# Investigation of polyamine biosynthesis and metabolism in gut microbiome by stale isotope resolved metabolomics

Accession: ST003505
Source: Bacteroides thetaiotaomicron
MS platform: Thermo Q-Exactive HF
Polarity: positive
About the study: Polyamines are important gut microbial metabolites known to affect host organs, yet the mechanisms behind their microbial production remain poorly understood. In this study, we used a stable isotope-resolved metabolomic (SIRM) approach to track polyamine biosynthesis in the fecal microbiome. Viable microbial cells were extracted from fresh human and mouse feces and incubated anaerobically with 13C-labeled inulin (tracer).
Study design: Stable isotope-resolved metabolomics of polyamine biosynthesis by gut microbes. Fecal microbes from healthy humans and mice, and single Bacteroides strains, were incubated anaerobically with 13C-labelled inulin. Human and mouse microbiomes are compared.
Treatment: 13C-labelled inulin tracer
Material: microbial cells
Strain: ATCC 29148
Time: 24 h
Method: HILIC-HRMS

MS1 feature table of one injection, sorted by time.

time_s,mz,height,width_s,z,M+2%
86,114.0915,1.5e6,6,-,-
86,131.0815,3.8e5,16,-,-
87,131.1624,3.0e5,83,-,-
88,59.0611,1.0e6,5,-,-
89,366.3727,5.2e5,59,-,-
90,130.1590,3.0e6,6,-,-
90,114.0915,1.6e6,2,1,-
90,104.0709,1.2e6,36,-,-
90,103.1314,1.0e6,83,-,-
90,89.0601,2.4e5,61,-,-
92,114.0918,1.3e6,3,-,-
92,334.3098,2.9e5,57,-,-
94,130.1590,2.8e6,4,-,-
94,113.1075,5.8e5,13,-,-
98,118.0864,2.0e6,22,-,-
99,387.2217,2.7e5,15,-,-
99,421.2312,3.7e5,12,-,-
100,383.2205,4.4e5,10,3,-
100,392.2464,4.0e5,11,-,-
101,347.2264,6.4e5,12,-,-
101,262.8388,4.9e5,14,-,-
101,336.8866,2.8e5,9,-,-
101,477.6134,2.6e5,9,-,-
101,331.9569,2.5e5,11,-,-
101,343.5435,2.4e5,15,-,-
102,363.4877,9.1e5,14,-,-
102,648.4612,7.3e5,11,-,-
102,433.7809,5.8e5,13,-,-
102,489.7543,4.3e5,10,2,-
102,367.7286,4.0e5,9,2,-
102,290.9917,3.6e5,14,-,-
102,399.2453,3.6e5,14,-,-
102,309.8703,3.1e5,16,-,-
102,421.5655,2.8e5,12,-,-
102,290.1886,2.8e5,12,-,-
102,319.3989,2.6e5,12,-,-
102,379.7289,2.5e5,18,-,-
102,357.8980,2.5e5,12,-,-
102,319.5994,2.3e5,9,-,-
102,708.5104,1.6e6,12,1,13
102,391.9956,9.5e5,14,-,-
102,437.2672,9.4e5,14,3,-
102,290.5904,7.7e5,15,-,-
102,521.6564,7.1e5,12,3,-
102,313.5974,6.7e5,12,-,-
102,398.9968,5.7e5,6,2,-
102,356.9609,4.9e5,14,-,-
102,367.4779,4.0e5,9,-,-
102,363.7385,3.9e5,11,-,-
102,374.2435,3.8e5,14,-,-
102,347.5462,3.6e5,11,-,-
102,402.7514,3.5e5,9,-,-
102,451.2718,2.7e5,6,2,-
102,570.8242,2.4e5,16,-,-
103,427.2639,3.0e6,14,3,-
103,363.2370,2.1e6,14,-,-
103,292.4425,1.6e6,14,-,-
103,498.8030,1.6e6,16,2,-
103,320.9505,1.5e6,12,-,-
103,342.8746,1.4e6,14,3,-
103,351.2427,1.4e6,13,3,-
103,663.4525,1.1e6,12,1,-
103,610.1833,7.9e5,14,1,33
103,370.2329,6.2e5,12,-,-
103,370.0322,5.8e5,10,-,-
103,532.4388,5.8e5,12,1,-
103,462.5393,5.3e5,15,-,-
103,300.8493,5.2e5,12,3,-
103,462.2888,4.9e5,14,2,-
103,303.1982,4.7e5,13,-,-
103,362.2972,4.3e5,11,2,-
103,441.9387,4.1e5,10,3,-
103,427.7556,3.7e5,9,-,-
103,338.9700,3.6e5,7,2,-
103,373.9925,3.6e5,9,2,-
103,514.3099,3.1e5,15,2,-
103,426.6680,2.8e5,9,-,-
103,281.4362,2.8e5,7,-,-
103,640.3919,2.8e5,16,2,-
103,376.3131,2.8e5,9,-,-
103,764.5726,2.2e5,17,1,-
103,680.4791,3.1e6,14,1,13
103,441.7873,2.9e6,19,2,-
103,362.9861,2.1e6,13,-,-
103,647.4578,1.4e6,11,-,-
103,372.2194,1.3e6,18,1,-
103,328.2018,8.4e5,14,2,-
103,483.6466,8.3e5,12,3,-
103,309.1813,7.9e5,13,2,-
103,440.4092,6.5e5,13,1,-
103,347.4268,6.4e5,13,-,-
103,334.4783,6.3e5,16,2,-
103,758.2205,6.3e5,11,1,53
103,434.0316,6.1e5,9,-,-
103,304.8641,5.7e5,16,3,-
103,403.9284,5.6e5,13,-,-
103,475.2779,5.4e5,14,3,-
103,367.9784,3.9e5,6,-,-
103,426.8686,3.6e5,3,-,-
103,403.8617,3.6e5,4,-,-
103,313.7980,3.6e5,11,-,-
103,331.7057,3.5e5,8,2,-
103,296.6833,3.3e5,7,-,-
103,412.3052,3.1e5,17,-,-
103,434.2825,3.1e5,12,2,-
103,399.5911,3.0e5,8,-,-
103,357.5659,2.9e5,4,-,-
103,422.5919,2.5e5,14,-,-
103,445.6355,2.5e5,14,3,-
103,370.4890,2.4e5,7,-,-
103,399.2578,2.3e5,15,-,-
103,299.9453,2.3e5,7,-,-
103,394.2325,2.2e5,15,-,-
104,332.8711,2.7e6,14,3,-
104,391.4940,2.1e6,9,-,-
104,391.7448,1.9e6,12,-,-
104,320.6996,1.9e6,14,2,-
104,654.3309,1.4e6,20,1,10
104,425.7742,9.8e5,14,2,-
104,684.2018,8.8e5,13,1,45
104,540.4251,8.6e5,20,1,-
104,313.3966,8.5e5,11,-,-
104,380.8851,7.7e5,12,3,-
104,263.6839,7.6e5,19,-,-
104,290.7911,7.2e5,12,-,-
104,429.2350,7.0e5,15,2,-
104,432.7385,5.8e5,17,-,-
104,356.7099,5.7e5,12,-,-
104,334.7290,5.6e5,14,-,-
104,328.4531,5.6e5,9,-,-
104,682.3621,5.6e5,14,1,-
104,263.9348,5.1e5,15,-,-
104,395.2421,5.0e5,9,3,-
104,379.2268,4.8e5,17,-,-
104,536.1647,4.6e5,71,1,31
104,586.5398,4.4e5,11,1,-
104,370.4337,4.4e5,10,-,-
104,374.5779,4.3e5,11,3,-
104,347.6274,4.0e5,16,-,-
104,568.4563,3.9e5,21,1,-
104,583.3762,3.8e5,11,2,-
104,450.7705,3.8e5,11,-,-
104,468.4407,3.7e5,12,1,-
104,427.5048,3.4e5,12,-,-
104,350.2064,3.4e5,26,-,-
104,299.6945,3.2e5,8,-,-
104,393.7546,3.0e5,15,2,-
104,267.9848,2.8e5,8,-,-
104,263.1734,2.7e5,12,3,-
104,310.1795,2.7e5,9,-,-
104,281.1851,2.7e5,16,-,-
104,267.7842,2.4e5,12,-,-
104,292.9442,2.3e5,15,-,-
104,376.2353,2.2e5,7,-,-
104,386.9697,2.2e5,14,-,-
104,347.8809,2.2e5,18,-,-
105,292.1917,2.3e6,14,2,-
105,431.3837,9.7e5,15,1,-
105,404.2627,7.2e5,11,-,-
105,614.5709,6.3e5,13,1,-
105,513.8084,5.0e5,18,1,-
105,391.2835,4.7e5,62,1,-
105,402.5003,3.8e5,8,2,-
105,642.6018,3.4e5,10,-,-
105,303.4491,3.4e5,3,-,-
105,404.0622,3.2e5,11,-,-
105,351.9796,3.0e5,13,-,-
105,339.2208,2.9e5,9,-,-
105,378.5779,2.7e5,16,-,-
105,289.6901,2.6e5,8,-,-
105,463.8001,2.5e5,18,-,-
105,324.6204,2.3e5,4,-,-
105,390.8886,2.2e5,14,3,-
105,324.4197,2.5e5,16,-,-
107,358.2172,7.9e5,17,-,-
107,209.1534,4.0e5,16,-,-
107,268.1755,3.5e5,12,-,-
107,280.1851,3.2e5,8,-,-
107,296.9340,2.3e5,8,-,-
107,256.8501,1.4e6,22,3,-
107,357.3357,9.9e5,14,-,-
107,385.2730,6.3e5,22,-,-
107,504.3886,3.9e5,17,1,-
107,378.2374,3.0e5,22,-,-
107,264.1857,2.6e5,12,-,-
108,381.2971,9.9e5,14,-,-
108,518.3683,5.8e5,24,-,-
108,402.3936,5.7e5,18,1,-
108,309.5359,5.4e5,14,-,-
108,372.7210,5.2e5,20,-,-
108,527.6602,3.7e5,11,3,-
108,508.5449,3.4e5,13,-,-
108,321.2218,2.8e5,14,-,-
108,291.1493,2.6e5,17,-,-
109,271.5255,3.1e5,12,3,-
109,581.2917,2.6e5,17,-,-
109,404.3729,4.2e5,15,-,-
109,557.3453,2.4e5,14,-,-
109,513.3192,2.3e5,14,3,-
110,384.7715,1.2e6,21,1,-
